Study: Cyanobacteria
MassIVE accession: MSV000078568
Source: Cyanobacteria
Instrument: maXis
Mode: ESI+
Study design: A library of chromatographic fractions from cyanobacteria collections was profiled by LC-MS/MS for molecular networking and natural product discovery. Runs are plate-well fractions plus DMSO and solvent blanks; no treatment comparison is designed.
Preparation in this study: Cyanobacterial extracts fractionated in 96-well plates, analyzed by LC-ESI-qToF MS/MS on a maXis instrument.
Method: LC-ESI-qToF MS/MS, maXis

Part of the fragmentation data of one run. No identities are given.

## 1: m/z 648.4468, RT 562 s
strong (>30%): 648.4423
medium (5-30%): 133.1043 155.0847 157.1063 176.0824 185.0815 209.1399 223.1420 226.9457 258.1969 276.1254 289.9158 301.2067 307.0760 317.1707 327.2629 363.1761 391.2855 393.1577 398.2650 441.3290 451.2896 464.7148 492.3743 506.2693 613.3913 631.6349 645.2479
weak (<5%): 297.1892 359.2422 441.2867 479.2468 515.0890 516.2505 520.3965 610.4668

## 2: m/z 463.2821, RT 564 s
strong (>30%): 131.0820 185.8917 192.1053 200.1179 288.1863 349.6681 393.1994 394.2234 397.2561 421.0052 461.1427 461.2196 463.2796
medium (5-30%): 247.8291 265.2477 337.1436 337.2130 399.8427 428.2291 460.3081

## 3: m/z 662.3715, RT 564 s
strong (>30%): 602.3464 603.3524 630.3445 662.3699
medium (5-30%): 111.1180 136.0827 149.1314 158.9625 243.1144 266.9099 268.0720 310.2855 311.2925 326.8305 362.8531 376.3208 409.3102 411.2452 435.2201 474.2339 517.2545 518.2587 528.8336 573.1124 575.3587 586.3647 590.3305 602.4327 605.3722 607.4748 617.5082 624.8943 631.3439 633.3608 645.4440 658.4175

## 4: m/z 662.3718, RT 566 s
strong (>30%): 602.3484 603.3506 630.3436 662.3713
medium (5-30%): 473.2331 604.3524 631.3470 632.3479
weak (<5%): 474.2332 515.2439 517.2565 518.2568

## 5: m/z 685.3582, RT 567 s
strong (>30%): 683.4337 685.3561
medium (5-30%): 115.0545 158.9618 200.9437 208.0990 226.9467 252.8770 261.1085 265.9678 273.1335 277.1081 287.0826 291.1570 347.2421 353.0892 371.2302 429.2369 468.2259 474.2833 485.2250 487.2130 487.2482 539.2340 614.3618 617.4389 624.3969 634.8801 647.4277 650.9876 652.3275 653.3292 669.1600 672.3765 674.3774 682.4049

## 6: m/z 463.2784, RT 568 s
strong (>30%): 189.0910 207.1182 392.2657 399.1744 463.2784
medium (5-30%): 95.0494 134.1002 155.1403 157.0337 171.1313 184.8863 188.0470 237.2203 270.3088 274.0948 335.3297 337.1472 353.2052 356.2984 385.3666 393.2360 399.0869 408.1835 424.2375 425.3327 434.7801 445.3513 454.2619

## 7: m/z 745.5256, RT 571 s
strong (>30%): 709.3784 745.5198
weak (<5%): 134.0975 175.0347 200.9487 247.1239 252.8826 285.1796 286.8592 315.9865 355.0168 378.2178 385.1975 408.8501 430.8949 434.1898 452.9041 460.2186 463.0966 474.9323 476.2778 480.5701 491.3102 533.2350 656.8283 668.4890 689.5077 693.3519 710.3731 724.5462 725.5435 733.3026 741.4368 741.5316 741.8644 743.8009

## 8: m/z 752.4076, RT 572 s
strong (>30%): 709.3759 710.3781 711.3766
medium (5-30%): 693.3447 695.3529 712.3790
weak (<5%): 694.3559 713.3917 714.3680 748.5181 750.3940 752.4160

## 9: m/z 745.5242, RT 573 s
strong (>30%): 709.3807 745.5217
weak (<5%): 115.0715 138.0983 158.9650 226.9545 247.0369 299.0924 308.1575 311.2502 315.2448 333.9497 380.3390 411.3586 439.3318 448.2353 455.3058 458.2280 466.5347 472.8987 473.1178 475.2935 566.8768 616.4747 677.8992 686.3825 688.5336 693.3331 705.5441 707.5352 709.1353 709.5488 710.3790 713.4202 742.8694 743.5022

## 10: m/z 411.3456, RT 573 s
strong (>30%): 411.3434
medium (5-30%): 124.1244 170.0290 172.1194 173.1261 193.1963 210.1943 220.9381 299.2060 317.1027 325.2433 325.8165 340.1540 392.3602 395.3264 409.1812
weak (<5%): 227.1972 331.1080 393.3427

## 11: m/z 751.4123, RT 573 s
strong (>30%): 709.3787 710.3828 711.3774
medium (5-30%): 712.3801 713.3729 747.5209
weak (<5%): 693.3449 695.3570 748.5225

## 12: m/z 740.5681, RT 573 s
strong (>30%): 129.9905 131.0934 134.1025 158.9675 169.1556 173.0921 203.1077 226.9634 230.1557 309.2021 315.2412 319.2292 319.2683 333.2373 341.2965 361.3134 411.3581 430.9166 433.3281 455.2675 467.5369 478.3008 502.4020 537.2883 615.4769 633.4833 651.5026 652.4930 687.5159 705.5380 706.5293 708.4677 710.3196 723.5321 724.5399 725.5423

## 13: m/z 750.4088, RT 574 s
strong (>30%): 709.3794 710.3855 711.3796
medium (5-30%): 712.3833 746.5276
weak (<5%): 713.3856 747.5358 750.4075

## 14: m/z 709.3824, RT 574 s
strong (>30%): 636.3283 637.3351
medium (5-30%): 149.0934 199.0382 219.1638 242.9282 265.9677 288.9233 305.1985 305.2715 311.2609 333.1465 336.2159 341.0614 353.0854 388.0044 411.1281 429.1379 437.1363 470.9386 473.2332 493.8735 517.2586 518.2394 608.3416 614.5195 620.3304 638.3333 639.3453 639.5114 641.4103 664.3209 665.3419 666.3557 707.4378 707.4935

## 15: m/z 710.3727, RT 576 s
strong (>30%): 636.3319 637.3346 664.3266 710.3688
medium (5-30%): 638.3367 665.3277 666.3304
weak (<5%): 473.2333 517.2571 639.3415 667.3364

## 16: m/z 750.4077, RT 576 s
strong (>30%): 709.3749 710.3824 711.3759
medium (5-30%): 693.3433 696.3495 712.3789 713.3926
weak (<5%): 694.3515 695.3388 746.8502 748.5045

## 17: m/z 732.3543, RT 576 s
strong (>30%): 732.3467
medium (5-30%): 158.9637 161.0921 175.9550 179.0734 181.1166 190.8985 191.1790 226.9500 252.8796 259.1722 300.9534 441.2980 458.8323 501.2374 505.2467 509.2316 524.8306 532.3441 557.2466 565.1675 575.1044 592.8124 598.2668 598.4420 601.1814 611.2662 659.3439 660.3644 661.3244 662.3030 663.4507 686.3048 711.8342 729.4702 730.4822

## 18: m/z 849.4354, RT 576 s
strong (>30%): 847.4293 849.4288
medium (5-30%): 158.9596 175.9523 226.9478 238.8287 255.0904 257.0842 296.9068 315.2265 320.1823 327.1140 358.3172 362.9243 388.8508 424.8762 429.0669 436.1746 441.3003 452.8917 540.8408 565.2319 566.8889 579.2211 580.4720 612.2507 636.4736 646.9654 678.4058 690.9303 696.3660 698.3560 700.3512 732.3511 733.0173 733.5347

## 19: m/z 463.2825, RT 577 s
strong (>30%): 161.1300 189.0851 214.1772 226.9449 242.2194 257.9880 270.2441 276.2699 283.2705 288.9260 298.2716 349.2320 350.2183 350.3077 356.2819 373.7030 393.1972 395.2624 401.9339 441.2018 441.7706 442.6956 460.8040 461.1617 461.3211

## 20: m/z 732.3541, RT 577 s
strong (>30%): 732.3487
medium (5-30%): 137.1012 148.1154 161.0972 165.1260 227.9475 273.1034 285.1429 329.2054 331.1872 373.0648 464.3143 471.2057 484.2139 504.2946 507.3250 563.3240 579.1640 609.3146 617.5021 645.3041 659.3257 664.2768 686.3112 687.3138 708.9754 710.4865 728.8960 729.4592 730.4040 730.4769
weak (<5%): 226.9495 388.8549 390.2258 435.2692 483.2008

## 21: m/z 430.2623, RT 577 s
strong (>30%): 358.3077 430.2573
medium (5-30%): 173.0971 226.9491 359.3108 360.3135 394.2848 395.2800
weak (<5%): 130.9952 191.1049 221.2219 226.9817 227.9505 240.2766 251.7196 297.1813 309.2691 315.2973 352.3111 363.9224 382.8266 409.3522 410.2401 410.3207 410.3651 415.3675 427.3001 427.3497

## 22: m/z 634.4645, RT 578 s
strong (>30%): 158.9645 473.2324 545.2484 559.2679 560.2744 587.2641 619.2874 634.4620
medium (5-30%): 191.1792 192.1435 226.9532 229.1872 294.8904 301.1815 304.2739 420.2350 430.9121 434.3334 449.2379 472.2200 476.1567 485.2194 487.2429 504.2599 535.2663 544.5549 561.2740 569.2822 569.3207 573.2487 591.2851 598.8953 616.4260 620.2877 631.4127 632.8689

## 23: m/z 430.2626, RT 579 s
strong (>30%): 358.3088 430.2614
medium (5-30%): 359.3108 394.2840
weak (<5%): 226.9508 360.3165 396.2805

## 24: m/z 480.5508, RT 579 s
strong (>30%): 480.5511
medium (5-30%): 71.1016 164.0311 168.0730 256.2656 397.1455 452.5544 453.1855 475.8541 478.9329
weak (<5%): 199.0974 228.2578 261.2599 318.0963 395.3270 440.4512 464.2641 464.5043 465.5149 477.2922

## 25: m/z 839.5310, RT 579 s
strong (>30%): 358.3072 430.2613 431.2658 432.2592
medium (5-30%): 359.3124 394.2839 433.2621 434.2553
weak (<5%): 360.3140 435.2575

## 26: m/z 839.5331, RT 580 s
strong (>30%): 358.3072 430.2604 432.2595
medium (5-30%): 226.9497 359.3111 360.3189 394.2860 430.9185 431.2654 433.2610 434.2568
weak (<5%): 158.9627 185.8973 217.2003 260.8934 265.9602 323.2320 362.9312 376.0936 395.2896 396.2883 428.2814 434.3064 435.2638 455.2896 456.1223 480.5459 482.3102 568.8519 634.8775

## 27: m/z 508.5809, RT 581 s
strong (>30%): 508.5809
medium (5-30%): 232.1381 242.2775 256.2561 256.2934 260.1064 262.8903 265.9778 269.3022 271.3146 284.2874 288.9169 289.2993 291.1506 303.9485 306.8946 308.8852 375.0753 384.1451 394.3108 420.2710 428.3061 430.2731 431.3595 437.3158 471.1164 505.3209 506.4393 506.5723

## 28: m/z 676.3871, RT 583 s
strong (>30%): 602.3500 630.3446 676.3866
medium (5-30%): 474.2382 603.3501 604.3540 631.3484
weak (<5%): 230.8148 235.1285 265.9673 266.7119 269.2238 430.9146 452.7408 461.2269 472.9036 473.2245 487.2564 515.2357 515.2693 516.2493 518.2511 558.3485 574.3513 575.3531 586.3553 601.3495 602.4262 605.8922 630.4453 631.2369 632.3586 633.3473 658.5767 673.3821 674.4397

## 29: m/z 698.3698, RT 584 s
strong (>30%): 698.3664
medium (5-30%): 422.9068 430.9121 469.2023 624.3383 625.3314 626.3441 652.3252 653.3271
weak (<5%): 220.9266 226.9535 249.1565 249.9205 291.1913 371.2268 378.3007 428.9324 430.2607 434.8802 436.1886 471.2330 498.9042 517.4132 537.2339 556.2449 557.2392 558.2628 609.3436 633.4951 634.8601 681.3715 683.4512 695.4017 695.5023 695.7700 696.4106

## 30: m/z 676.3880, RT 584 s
strong (>30%): 602.3474 603.3496 630.3414 676.3841
medium (5-30%): 473.2320 604.3504 631.3447 632.3451
weak (<5%): 461.2698 515.2385 517.2567 586.3535 605.3551

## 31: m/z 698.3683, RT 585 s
strong (>30%): 698.3654
medium (5-30%): 226.9497 430.9133 608.3370 624.3201 626.3441 652.3278 653.3275 695.4387
weak (<5%): 159.9725 220.9303 243.0579 246.0645 291.1869 311.2908 385.2270 433.3112 439.1474 442.3104 469.1942 483.2030 484.2339 497.4038 498.2475 553.2977 556.2513 560.3517 560.8889 607.3360 625.3318 635.4446 661.3762 664.9587 678.5095 680.3408 696.2715

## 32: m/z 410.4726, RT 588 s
strong (>30%): 319.2993 410.4723
medium (5-30%): 74.0773 97.0624 105.0743 111.0802 111.1180 120.0955 135.1163 135.1371 157.1011 161.1268 162.1349 173.1341 175.1064 197.1922 212.2162 214.2535 221.2224 235.2459 236.2098 242.1534 243.2852 245.1949 255.2087 277.2904 301.2838 320.3039 327.2896 336.3233 337.3270 338.3290 340.1763 374.2865 393.3440 395.3663

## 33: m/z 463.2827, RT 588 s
strong (>30%): 133.0858 146.0712 163.1045 168.0625 186.0750 226.9515 271.9573 277.1380 294.9423 343.1746 346.8010 360.3237 369.2466 385.2339 397.2642 405.2459 444.4237 460.1689 460.3781 461.2988

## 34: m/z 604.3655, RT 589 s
strong (>30%): 604.3640
medium (5-30%): 129.9861 153.1253 158.9651 173.0791 177.1561 238.9278 254.1289 261.1376 309.2104 316.1893 321.2382 327.1474 384.2112 401.9448 433.2504 434.2617 458.2327 461.2272 465.7360 474.2272 474.2749 489.2753 491.2969 507.2992 517.2535 519.2842 536.7631 539.3068 540.1714 542.4358 560.3156 561.3478 588.4127 602.4135 602.4681

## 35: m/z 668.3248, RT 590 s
strong (>30%): 503.2430 668.3208
medium (5-30%): 97.0272 158.9728 224.8846 226.9513 309.9775 421.8311 423.2564 449.2715 475.2590 477.2455 492.2164 504.2412 505.2291 506.2602 521.2903 522.2888 537.2524 549.3043 550.2861 566.2885 567.3483 576.2733 578.3253 580.3389 596.3449 610.0193 610.1914 623.3193 624.3322 625.3358 641.3144 642.3519 665.4615 666.4998

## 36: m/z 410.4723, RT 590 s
strong (>30%): 410.4697
medium (5-30%): 91.0507 109.1007 133.0997 163.1148 170.1514 175.1487 181.1602 196.1290 201.1669 225.0727 226.2207 272.9464 285.3018 313.2520 319.2987 320.3098 320.8320 336.3225 394.3741 408.3490
weak (<5%): 137.1110 345.1688 372.1516 399.8712 408.1922

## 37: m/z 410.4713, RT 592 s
strong (>30%): 410.4709
medium (5-30%): 135.1138 146.1192 158.1905 176.9970 187.0602 201.1637 217.1559 219.8419 226.9663 311.3556 319.2940 333.2118

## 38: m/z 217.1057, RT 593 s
strong (>30%): 217.1048
medium (5-30%): 164.2014 177.0867 215.0900 215.1264
weak (<5%): 66.8863 183.0637

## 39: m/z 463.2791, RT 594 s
strong (>30%): 165.1234 168.0956 215.1424 226.9443 270.9826 288.1079 292.1658 314.2131 322.1869 329.1835 332.9061 337.1647 360.1958 373.7013 375.2204 455.3311 457.0775 460.1975 460.3128 461.3168 463.2835

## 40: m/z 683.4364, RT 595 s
strong (>30%): 683.4305
medium (5-30%): 123.1021 158.9725 161.1278 204.9556 226.9484 227.0893 234.0399 271.0717 285.1703 289.1940 319.9088 321.1274 326.1544 332.2535 401.1172 430.9084 435.2034 457.1594 467.5241 474.7948 512.3139 579.3565 599.4857 613.3546 614.3333 617.4190 617.4586 621.8978 663.4112 668.4161 669.1496 680.4756 680.5759 681.4172 681.4584
